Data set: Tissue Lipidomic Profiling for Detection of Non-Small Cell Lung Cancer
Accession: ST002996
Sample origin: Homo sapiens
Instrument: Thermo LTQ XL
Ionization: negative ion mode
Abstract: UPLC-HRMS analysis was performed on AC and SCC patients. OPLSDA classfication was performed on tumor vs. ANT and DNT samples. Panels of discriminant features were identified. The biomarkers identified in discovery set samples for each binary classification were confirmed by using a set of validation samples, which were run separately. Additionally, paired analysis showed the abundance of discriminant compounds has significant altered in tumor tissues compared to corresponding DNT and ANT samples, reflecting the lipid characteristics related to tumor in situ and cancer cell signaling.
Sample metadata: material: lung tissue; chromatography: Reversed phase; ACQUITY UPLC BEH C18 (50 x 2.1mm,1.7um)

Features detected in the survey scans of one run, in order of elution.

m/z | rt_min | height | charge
642.3785 | 1.56 | 1.7e6 | 1
620.3576 | 1.56 | 1.7e6 | 1
419.3168 | 1.56 | 1.6e6 | 1
499.3277 | 1.56 | 1.6e6 | -
684.3885 | 1.56 | 1.5e6 | 1
588.3683 | 1.56 | 1.5e6 | 1
634.3732 | 1.56 | 1.5e6 | 1
648.3892 | 1.56 | 1.3e6 | 1
534.3202 | 1.56 | 1.3e6 | -
840.4674 | 1.56 | 1.3e6 | 1
640.3630 | 1.56 | 1.1e6 | 1
249.0785 | 1.56 | 1.1e6 | -
207.0675 | 1.56 | 1.0e6 | -
429.2858 | 1.56 | 9.7e5 | -
858.4778 | 1.56 | 9.7e5 | 1
666.3758 | 1.56 | 9.6e5 | 1
814.4527 | 1.56 | 9.1e5 | -
666.4022 | 1.56 | 8.9e5 | 1
590.3833 | 1.56 | 8.9e5 | 1
870.4779 | 1.56 | 8.8e5 | 1
437.2870 | 1.56 | 8.7e5 | -
658.3726 | 1.56 | 7.8e5 | 1
231.9313 | 1.56 | 7.5e5 | -
688.3838 | 1.56 | 7.2e5 | -
728.4145 | 1.56 | 7.1e5 | 1
594.3772 | 1.56 | 6.8e5 | -
886.5095 | 1.56 | 6.5e5 | -
135.0285 | 1.56 | 6.1e5 | -
548.3359 | 1.56 | 6.0e5 | -
876.4878 | 1.56 | 5.8e5 | 1
480.3097 | 1.59 | 5.4e7 | 1
181.0709 | 1.59 | 1.8e7 | 1
371.1366 | 1.59 | 8.4e6 | 1
597.3661 | 1.59 | 5.4e6 | 1
325.1844 | 1.59 | 4.6e6 | 1
339.2000 | 1.59 | 4.4e6 | 1
279.0892 | 1.59 | 4.0e6 | -
443.3017 | 1.59 | 3.4e6 | 1
463.3431 | 1.59 | 3.2e6 | 1
818.4829 | 1.59 | 3.2e6 | 1
128.0089 | 1.59 | 3.2e6 | -
844.4986 | 1.59 | 2.7e6 | 1
173.0082 | 1.59 | 2.7e6 | -
341.1260 | 1.59 | 2.7e6 | 1
842.4830 | 1.59 | 2.6e6 | 1
816.4675 | 1.59 | 2.5e6 | 1
638.3831 | 1.59 | 2.2e6 | 1
370.1403 | 1.59 | 2.2e6 | -
293.1775 | 1.59 | 2.2e6 | 1
616.3627 | 1.59 | 2.1e6 | 1
329.2487 | 1.59 | 2.0e6 | -
517.3899 | 1.59 | 1.8e6 | 1
630.3783 | 1.59 | 1.6e6 | 1
672.3887 | 1.59 | 1.5e6 | 1
439.3430 | 1.59 | 1.3e6 | 1
860.4937 | 1.59 | 1.3e6 | 1
686.4037 | 1.59 | 1.3e6 | 1
465.3591 | 1.59 | 1.2e6 | 1
507.3142 | 1.59 | 1.2e6 | 1
660.3888 | 1.59 | 1.1e6 | 1
834.4782 | 1.59 | 1.1e6 | 1
710.4039 | 1.59 | 1.0e6 | 1
622.3737 | 1.59 | 1.0e6 | 1
712.4196 | 1.59 | 1.0e6 | 1
278.0928 | 1.59 | 9.8e5 | -
535.4003 | 1.59 | 9.3e5 | 1
564.3314 | 1.59 | 8.3e5 | -
195.0503 | 1.59 | 8.2e5 | -
489.3586 | 1.59 | 8.0e5 | -
500.2786 | 1.59 | 7.8e5 | -
650.4062 | 1.59 | 7.7e5 | -
437.3273 | 1.59 | 7.5e5 | -
868.4989 | 1.59 | 7.4e5 | -
340.1298 | 1.59 | 7.4e5 | -
726.3995 | 1.59 | 7.1e5 | 1
832.4620 | 1.59 | 7.1e5 | -
670.4073 | 1.59 | 6.9e5 | -
674.4048 | 1.59 | 6.9e5 | -
730.4297 | 1.59 | 6.8e5 | -
852.5042 | 1.59 | 6.7e5 | 1
146.0447 | 1.59 | 6.2e5 | -
664.4201 | 1.59 | 6.2e5 | -
297.1529 | 1.59 | 6.1e5 | -
870.5145 | 1.59 | 6.0e5 | 1
618.3423 | 1.59 | 5.9e5 | -
690.3986 | 1.59 | 5.8e5 | -
217.0479 | 1.62 | 1.2e7 | -
342.2473 | 1.62 | 4.6e6 | 1
219.0451 | 1.62 | 3.8e6 | -
802.4879 | 1.62 | 3.2e6 | 1
618.3786 | 1.62 | 3.2e6 | 1
828.5035 | 1.62 | 2.4e6 | 1
313.2386 | 1.62 | 2.2e6 | -
824.4724 | 1.62 | 2.0e6 | 1
285.2434 | 1.62 | 2.0e6 | -
808.4777 | 1.62 | 1.8e6 | 1
798.4569 | 1.62 | 1.6e6 | 1
506.3251 | 1.62 | 1.4e6 | -
519.4058 | 1.62 | 1.2e6 | 1
654.3783 | 1.62 | 1.2e6 | 1
242.1758 | 1.62 | 1.1e6 | -
670.3738 | 1.62 | 1.1e6 | 1
469.3173 | 1.62 | 1.0e6 | -
227.0768 | 1.62 | 9.7e5 | -
698.4041 | 1.62 | 9.1e5 | 1
433.3322 | 1.62 | 9.0e5 | -
457.3174 | 1.62 | 8.9e5 | -
682.4089 | 1.62 | 8.8e5 | 1
646.3733 | 1.62 | 8.5e5 | 1
822.4238 | 1.62 | 8.3e5 | -
700.4192 | 1.62 | 7.9e5 | 1
491.3745 | 1.62 | 7.5e5 | 1
163.0601 | 1.62 | 7.4e5 | -
856.4621 | 1.62 | 7.0e5 | 1
598.3497 | 1.62 | 6.7e5 | -
383.3167 | 1.62 | 6.1e5 | -
115.9193 | 1.62 | 6.1e5 | -
667.5335 | 1.66 | 9.8e6 | 1
519.3344 | 1.66 | 6.0e6 | 1
578.3469 | 1.66 | 5.9e6 | 1
626.3834 | 1.66 | 4.5e6 | 1
826.4881 | 1.66 | 3.2e6 | 1
784.4773 | 1.66 | 3.1e6 | 1
810.4930 | 1.66 | 2.3e6 | 1
666.5370 | 1.66 | 2.3e6 | -
628.3625 | 1.66 | 2.2e6 | 1
610.3520 | 1.66 | 2.2e6 | 1
518.3384 | 1.66 | 1.7e6 | -
614.3833 | 1.66 | 1.7e6 | 1
489.3240 | 1.66 | 1.0e6 | -
421.3328 | 1.66 | 9.7e5 | 1
591.4635 | 1.66 | 8.9e5 | 1
471.2770 | 1.66 | 8.4e5 | -
244.0672 | 1.66 | 8.1e5 | -
158.9744 | 1.66 | 7.4e5 | -
309.1744 | 1.66 | 6.9e5 | -
730.3945 | 1.66 | 6.2e5 | -
800.4725 | 1.68 | 4.3e6 | 1
782.4619 | 1.68 | 1.8e6 | 1
668.3937 | 1.68 | 1.8e6 | 1
812.5080 | 1.68 | 1.6e6 | 1
656.3937 | 1.68 | 1.2e6 | -
279.2328 | 1.68 | 1.1e6 | -
614.3476 | 1.68 | 9.9e5 | -
644.3941 | 1.68 | 9.7e5 | 1
471.3328 | 1.68 | 9.0e5 | -
511.3641 | 1.68 | 6.2e5 | -
126.9037 | 1.70 | 7.6e6 | -
355.3219 | 1.70 | 4.9e6 | 1
427.2870 | 1.70 | 3.1e6 | 1
786.4927 | 1.70 | 2.0e6 | 1
385.2960 | 1.70 | 1.3e6 | 1
652.3994 | 1.70 | 1.3e6 | 1
447.3493 | 1.70 | 9.6e5 | 1
426.2909 | 1.70 | 8.8e5 | -
218.0513 | 1.70 | 7.6e5 | -
139.0058 | 1.70 | 7.2e5 | -
151.0601 | 1.70 | 6.4e5 | -
354.3014 | 1.70 | 5.8e5 | -
445.3325 | 1.71 | 3.9e6 | 1
403.2619 | 1.71 | 1.4e6 | -
467.3743 | 1.71 | 1.1e6 | 1
606.3782 | 1.71 | 8.4e5 | 1
768.4821 | 1.71 | 7.4e5 | -
537.4162 | 1.73 | 2.4e6 | 1
299.2591 | 1.77 | 8.2e5 | -
640.3987 | 1.80 | 9.9e5 | 1
464.3147 | 1.83 | 5.9e6 | 1
112.9842 | 2.13 | 1.1e7 | -
844.4988 | 2.17 | 9.3e5 | 1
491.3202 | 2.17 | 8.5e5 | 1
293.1762 | 2.17 | 7.8e5 | 1
628.3989 | 2.17 | 6.2e5 | 1
217.0479 | 2.20 | 6.6e6 | 1
786.4933 | 2.20 | 2.2e6 | 1
770.4977 | 2.20 | 1.8e6 | 1
828.5038 | 2.20 | 1.5e6 | 1
810.4933 | 2.20 | 1.5e6 | 1
812.5083 | 2.20 | 1.5e6 | 1
794.4982 | 2.20 | 1.2e6 | 1
339.2000 | 2.20 | 1.2e6 | 1
265.1479 | 2.20 | 1.0e6 | 1
826.4884 | 2.20 | 9.7e5 | -
655.4433 | 2.20 | 9.6e5 | 1
784.4778 | 2.20 | 9.6e5 | 1
325.1844 | 2.20 | 9.4e5 | 1
846.5140 | 2.20 | 9.3e5 | 1
830.5187 | 2.20 | 9.2e5 | 1
244.0672 | 2.20 | 9.1e5 | -
796.5132 | 2.20 | 8.8e5 | 1
447.3481 | 2.20 | 8.7e5 | 1
802.4900 | 2.20 | 8.3e5 | -
433.3325 | 2.20 | 6.2e5 | -
792.4826 | 2.20 | 6.0e5 | 1
473.3637 | 2.20 | 6.0e5 | 1
640.3986 | 2.20 | 6.0e5 | 1
126.9037 | 2.22 | 6.2e6 | -
768.4828 | 2.22 | 3.6e6 | 1
341.1259 | 2.22 | 2.3e6 | 1
477.3044 | 2.22 | 1.9e6 | 1
249.0785 | 2.22 | 1.0e6 | -
278.0928 | 2.22 | 7.7e5 | -
471.3327 | 2.25 | 3.0e6 | 1
158.9744 | 2.25 | 6.3e5 | -
850.5462 | 2.27 | 1.0e6 | 1
465.3047 | 2.31 | 3.7e7 | 1
279.0892 | 2.31 | 2.9e6 | 1
647.3841 | 2.33 | 1.1e6 | 1
834.5507 | 2.35 | 1.0e6 | -
455.3185 | 2.40 | 2.3e6 | 1
547.3660 | 2.40 | 1.7e6 | 1
454.3224 | 2.40 | 6.9e5 | -
832.5352 | 2.53 | 1.0e6 | 1
858.5509 | 2.66 | 6.1e5 | 1
443.2476 | 2.92 | 6.8e5 | 1
121.0394 | 2.96 | 5.7e5 | -
168.8352 | 3.16 | 6.4e5 | -
112.9842 | 3.18 | 1.5e7 | -
244.0672 | 3.18 | 1.4e6 | 1
493.3359 | 3.18 | 1.3e6 | 1
170.8323 | 3.18 | 9.9e5 | -
139.0058 | 3.18 | 6.7e5 | -
119.0237 | 3.18 | 6.1e5 | -
122.0346 | 3.18 | 6.1e5 | -
217.0480 | 3.20 | 1.1e7 | 1
126.9037 | 3.20 | 1.0e7 | -
371.1366 | 3.20 | 9.2e6 | 1
279.0892 | 3.20 | 4.6e6 | 1
341.1260 | 3.20 | 3.2e6 | 1
377.0857 | 3.20 | 2.9e6 | 1
370.1403 | 3.20 | 2.5e6 | -
465.3045 | 3.20 | 1.5e6 | 1
249.0785 | 3.20 | 1.3e6 | 1
278.0928 | 3.20 | 1.2e6 | -
737.4854 | 3.20 | 1.1e6 | 1
128.0089 | 3.20 | 1.1e6 | -
265.1479 | 3.20 | 1.0e6 | 1
780.5190 | 3.20 | 1.0e6 | 1
814.5246 | 3.20 | 1.0e6 | 1
340.1298 | 3.20 | 8.5e5 | -
794.4988 | 3.20 | 7.9e5 | 1
339.2000 | 3.20 | 7.8e5 | 1
465.3405 | 3.20 | 7.5e5 | 1
778.5036 | 3.20 | 7.4e5 | 1
325.1844 | 3.20 | 7.0e5 | 1
182.0743 | 3.20 | 6.5e5 | 1
768.4862 | 3.20 | 6.4e5 | -
158.9744 | 3.23 | 9.1e5 | -
798.5285 | 3.23 | 7.9e5 | 1
786.4984 | 3.23 | 6.2e5 | -
115.9193 | 3.23 | 5.9e5 | -
754.5034 | 3.25 | 2.0e6 | 1
796.5138 | 3.25 | 1.7e6 | 1
878.5776 | 3.25 | 6.3e5 | 1
784.4848 | 3.25 | 6.2e5 | 1
752.4878 | 3.27 | 8.4e5 | 1
834.5511 | 3.29 | 1.7e6 | 1
816.5399 | 3.29 | 7.1e5 | -
112.9842 | 3.33 | 1.8e7 | -
858.5510 | 3.33 | 8.2e5 | 1
296.0679 | 3.33 | 6.5e5 | 1
862.5815 | 3.35 | 8.5e5 | 1
860.5664 | 3.48 | 1.3e6 | 1
755.5065 | 3.79 | 6.7e5 | -
736.4917 | 3.81 | 6.7e5 | 1
738.5079 | 3.83 | 6.7e5 | 1
817.5037 | 3.85 | 5.8e5 | 1
862.5823 | 4.10 | 1.8e6 | 1
844.5712 | 4.12 | 7.0e5 | 1
886.5825 | 4.17 | 8.0e5 | 1
769.5029 | 4.27 | 1.2e6 | 1
112.9842 | 4.46 | 1.3e7 | -
719.5355 | 4.53 | 5.0e6 | 1
819.5194 | 4.57 | 7.6e5 | 1
745.5512 | 4.68 | 5.0e6 | 1
1151.7075 | 4.86 | 1.1e6 | 1
113.9875 | 5.01 | 8.0e5 | -
881.5192 | 5.03 | 2.4e6 | 1
266.0881 | 5.03 | 1.7e6 | 1
778.5148 | 5.03 | 1.3e6 | 1
197.9625 | 5.03 | 1.1e6 | -
754.5060 | 5.03 | 9.6e5 | 1
711.4994 | 5.03 | 9.2e5 | -
561.2272 | 5.03 | 7.9e5 | -
712.5024 | 5.03 | 7.5e5 | 1
311.1688 | 5.03 | 6.3e5 | -
249.1148 | 5.03 | 6.2e5 | -
181.0709 | 5.07 | 5.3e7 | 1
377.0858 | 5.07 | 4.5e7 | 1
295.0646 | 5.07 | 2.6e7 | 1
371.1366 | 5.07 | 2.6e7 | 1
404.1046 | 5.07 | 2.6e7 | 1
341.1092 | 5.07 | 2.5e7 | 1
387.1146 | 5.07 | 2.4e7 | 1
745.5033 | 5.07 | 1.3e7 | 1
455.1020 | 5.07 | 1.1e7 | 1
128.0089 | 5.07 | 1.1e7 | 1
793.5032 | 5.07 | 1.1e7 | 1
235.0627 | 5.07 | 9.3e6 | 1
575.4127 | 5.07 | 9.0e6 | 1
341.1258 | 5.07 | 7.8e6 | 1
795.5181 | 5.07 | 7.3e6 | 1
370.1403 | 5.07 | 7.2e6 | -
782.5347 | 5.07 | 6.4e6 | 1
248.9602 | 5.07 | 6.2e6 | 1
531.3497 | 5.07 | 4.6e6 | 1
769.5029 | 5.07 | 4.2e6 | 1
426.1256 | 5.07 | 3.4e6 | 1
638.4089 | 5.07 | 3.2e6 | 1
766.5395 | 5.07 | 3.2e6 | 1
786.5084 | 5.07 | 3.1e6 | 1
738.5129 | 5.07 | 2.7e6 | 1
821.5331 | 5.07 | 2.6e6 | 1
531.1738 | 5.07 | 2.6e6 | 1
227.0768 | 5.07 | 2.5e6 | -
764.5245 | 5.07 | 2.4e6 | 1
470.1264 | 5.07 | 2.4e6 | 1
798.5309 | 5.07 | 2.4e6 | 1
611.3898 | 5.07 | 2.2e6 | 1
340.1297 | 5.07 | 2.1e6 | -
574.4165 | 5.07 | 1.9e6 | -
807.5033 | 5.07 | 1.9e6 | 1
163.0601 | 5.07 | 1.9e6 | -
207.0676 | 5.07 | 1.7e6 | -
469.0213 | 5.07 | 1.6e6 | 1
281.1047 | 5.07 | 1.6e6 | 1
780.5191 | 5.07 | 1.6e6 | 1
850.5609 | 5.07 | 1.5e6 | 1
689.4063 | 5.07 | 1.5e6 | 1
762.5089 | 5.07 | 1.5e6 | 1
736.4953 | 5.07 | 1.4e6 | 1
530.3534 | 5.07 | 1.2e6 | -
806.4982 | 5.07 | 1.2e6 | -
744.4953 | 5.07 | 1.2e6 | -
563.2279 | 5.07 | 1.2e6 | 1
800.5456 | 5.07 | 1.1e6 | 1
383.3530 | 5.07 | 1.1e6 | 1
195.0243 | 5.07 | 1.1e6 | -
265.1479 | 5.07 | 1.1e6 | 1
808.5501 | 5.07 | 1.0e6 | 1
832.5137 | 5.07 | 1.0e6 | -
743.4872 | 5.07 | 9.9e5 | -
339.2000 | 5.07 | 9.5e5 | 1
310.1315 | 5.07 | 8.9e5 | -
742.5467 | 5.07 | 8.5e5 | 1
325.1844 | 5.07 | 8.0e5 | 1
560.2286 | 5.07 | 7.9e5 | -
610.3933 | 5.07 | 7.2e5 | -
293.1796 | 5.07 | 7.2e5 | -
116.9987 | 5.07 | 6.8e5 | -
530.1772 | 5.07 | 6.6e5 | -
431.1408 | 5.07 | 6.5e5 | -
154.9726 | 5.07 | 6.5e5 | -
721.5261 | 5.07 | 6.4e5 | 1
907.5345 | 5.07 | 6.3e5 | 1
562.2294 | 5.07 | 6.2e5 | -
141.0195 | 5.07 | 5.9e5 | -
771.5191 | 5.09 | 6.6e7 | 1
112.9842 | 5.09 | 3.5e7 | -
819.5189 | 5.09 | 3.3e6 | 1
234.0664 | 5.09 | 2.2e6 | -
168.8352 | 5.09 | 1.3e6 | -
231.9312 | 5.09 | 1.1e6 | -
765.4787 | 5.09 | 9.7e5 | 1
146.9648 | 5.09 | 9.4e5 | -
637.4122 | 5.09 | 8.8e5 | -
206.9721 | 5.09 | 8.7e5 | -
132.8665 | 5.09 | 8.0e5 | -
178.9768 | 5.09 | 7.9e5 | -
107.0237 | 5.09 | 7.7e5 | -
139.0058 | 5.09 | 7.4e5 | -
134.8638 | 5.09 | 6.3e5 | -
299.9190 | 5.09 | 6.2e5 | -
152.9770 | 5.09 | 5.8e5 | -
170.8323 | 5.11 | 2.4e6 | 1
1113.6353 | 5.11 | 1.4e6 | 1
824.5451 | 5.11 | 8.6e5 | 1
146.0348 | 5.11 | 6.3e5 | -
857.5193 | 5.13 | 2.1e7 | 1
126.9037 | 5.13 | 1.2e7 | -
557.4549 | 5.13 | 9.6e5 | -
132.0191 | 5.13 | 6.7e5 | -
217.0480 | 5.15 | 2.7e7 | 1
244.0672 | 5.15 | 4.9e6 | -
311.1157 | 5.15 | 9.0e5 | -
265.0736 | 5.15 | 8.8e5 | -
308.9842 | 5.16 | 1.1e6 | -
733.5509 | 5.16 | 9.4e5 | 1
615.4960 | 5.16 | 7.1e5 | 1
279.0892 | 5.18 | 1.3e7 | 1
173.0082 | 5.18 | 1.6e6 | -
139.0058 | 5.18 | 7.3e5 | -
883.5350 | 5.20 | 6.8e6 | 1
278.0928 | 5.20 | 3.5e6 | -
191.0190 | 5.20 | 1.4e6 | 1
249.0785 | 5.22 | 2.0e6 | 1
826.5613 | 5.32 | 1.8e6 | 1
833.5194 | 5.34 | 1.4e6 | 1
719.4877 | 5.36 | 9.2e5 | 1
224.8030 | 5.36 | 6.5e5 | -
